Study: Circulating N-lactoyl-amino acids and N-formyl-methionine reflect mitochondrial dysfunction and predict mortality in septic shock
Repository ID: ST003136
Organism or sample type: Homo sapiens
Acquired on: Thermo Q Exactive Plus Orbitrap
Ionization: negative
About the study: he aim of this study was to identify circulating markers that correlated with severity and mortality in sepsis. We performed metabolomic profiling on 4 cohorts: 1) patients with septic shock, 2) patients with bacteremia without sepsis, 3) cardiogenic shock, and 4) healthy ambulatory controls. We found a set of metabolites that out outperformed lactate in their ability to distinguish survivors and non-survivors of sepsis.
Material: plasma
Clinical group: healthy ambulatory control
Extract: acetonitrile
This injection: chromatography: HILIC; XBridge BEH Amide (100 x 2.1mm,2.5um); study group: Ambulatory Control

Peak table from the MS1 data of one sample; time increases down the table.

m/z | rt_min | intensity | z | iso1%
371.015 | 5.87 | 2.4e5 | - | -
701.022 | 5.87 | 2.2e5 | - | -
345.027 | 5.87 | 2.0e5 | - | -
801.087 | 5.89 | 8.4e5 | - | -
619.019 | 5.89 | 4.4e5 | - | -
79.451 | 5.89 | 4.0e5 | - | -
113.993 | 5.89 | 3.8e5 | - | -
472.037 | 5.89 | 3.5e5 | - | -
768.522 | 5.89 | 2.9e5 | - | -
636.043 | 5.89 | 1.5e5 | - | -
313.113 | 5.91 | 8.3e5 | - | -
495.056 | 5.91 | 8.2e5 | - | -
210.050 | 5.91 | 8.0e5 | - | -
743.045 | 5.91 | 4.7e5 | - | -
577.059 | 5.91 | 4.7e5 | - | -
661.042 | 5.91 | 3.8e5 | - | -
825.047 | 5.91 | 3.6e5 | - | -
128.005 | 5.91 | 3.1e5 | - | -
222.973 | 5.91 | 1.2e5 | - | -
223.132 | 5.93 | 3.8e5 | - | -
71.014 | 5.93 | 1.4e5 | - | -
318.068 | 5.95 | 5.5e5 | - | -
258.047 | 5.95 | 2.7e5 | - | -
140.897 | 5.95 | 2.4e5 | - | -
676.993 | 5.95 | 1.6e5 | - | -
141.031 | 5.97 | 5.6e5 | - | -
183.014 | 5.97 | 3.0e5 | - | -
275.097 | 5.97 | 2.9e5 | - | -
140.971 | 5.97 | 2.6e5 | - | -
292.011 | 5.97 | 2.0e5 | - | -
453.018 | 5.97 | 2.0e5 | - | -
305.082 | 5.97 | 2.0e5 | - | -
141.029 | 5.99 | 7.4e5 | - | -
514.051 | 5.99 | 6.6e5 | - | -
599.064 | 5.99 | 5.5e5 | - | -
596.054 | 5.99 | 4.9e5 | - | -
681.067 | 5.99 | 4.0e5 | - | -
459.059 | 5.99 | 3.6e5 | - | -
211.030 | 5.99 | 3.3e5 | - | -
79.451 | 5.99 | 3.2e5 | - | -
208.020 | 5.99 | 3.0e5 | - | -
140.905 | 5.99 | 3.0e5 | - | -
678.056 | 5.99 | 2.9e5 | - | -
541.062 | 5.99 | 2.5e5 | - | -
293.034 | 5.99 | 2.4e5 | - | -
169.023 | 5.99 | 1.9e5 | - | -
126.017 | 5.99 | 1.9e5 | - | -
295.052 | 6.00 | 5.4e5 | - | -
377.055 | 6.00 | 4.7e5 | - | -
155.033 | 6.00 | 3.8e5 | - | -
113.036 | 6.00 | 3.1e5 | - | -
118.041 | 6.00 | 2.0e5 | - | -
114.020 | 6.00 | 1.4e5 | - | -
108.007 | 6.02 | 1.7e5 | - | -
247.985 | 6.02 | 1.7e5 | - | -
278.986 | 6.02 | 1.5e5 | - | -
226.027 | 6.04 | 1.7e5 | - | -
401.055 | 6.06 | 6.9e5 | - | -
193.035 | 6.06 | 3.7e5 | - | -
168.028 | 6.10 | 7.2e5 | - | -
502.101 | 6.10 | 6.4e5 | - | -
168.078 | 6.10 | 5.4e5 | - | -
250.081 | 6.10 | 4.5e5 | - | -
278.073 | 6.10 | 2.3e5 | - | -
204.970 | 6.10 | 1.7e5 | - | -
584.103 | 6.12 | 4.9e5 | - | -
721.958 | 6.12 | 4.3e5 | - | -
106.986 | 6.14 | 4.9e5 | - | -
884.957 | 6.14 | 4.2e5 | 1 | 83
838.042 | 6.14 | 4.1e5 | - | -
305.052 | 6.14 | 4.0e5 | - | -
304.848 | 6.14 | 3.2e5 | - | -
222.911 | 6.14 | 2.8e5 | - | -
565.969 | 6.14 | 2.3e5 | - | -
386.776 | 6.14 | 1.9e5 | - | -
272.012 | 6.14 | 1.6e5 | - | -
140.108 | 6.16 | 6.0e5 | - | -
141.935 | 6.16 | 6.0e5 | - | -
594.990 | 6.16 | 5.0e5 | - | -
920.045 | 6.16 | 4.7e5 | - | -
860.995 | 6.16 | 4.5e5 | - | -
635.992 | 6.16 | 4.5e5 | - | -
751.482 | 6.16 | 4.0e5 | - | -
81.991 | 6.16 | 3.6e5 | - | -
616.019 | 6.16 | 2.9e5 | - | -
804.464 | 6.16 | 2.8e5 | - | -
897.508 | 6.16 | 2.7e5 | - | -
897.946 | 6.16 | 2.3e5 | - | -
768.521 | 6.16 | 2.0e5 | - | -
222.983 | 6.16 | 1.9e5 | - | -
691.194 | 6.16 | 1.7e5 | - | -
774.942 | 6.16 | 1.5e5 | - | -
70.451 | 6.16 | 1.5e5 | - | -
533.992 | 6.18 | 8.5e5 | - | -
779.999 | 6.18 | 8.4e5 | 2 | 62
778.992 | 6.18 | 7.8e5 | - | -
768.021 | 6.18 | 6.3e5 | - | -
657.499 | 6.18 | 5.8e5 | - | -
927.969 | 6.18 | 4.1e5 | - | -
647.972 | 6.18 | 3.7e5 | - | -
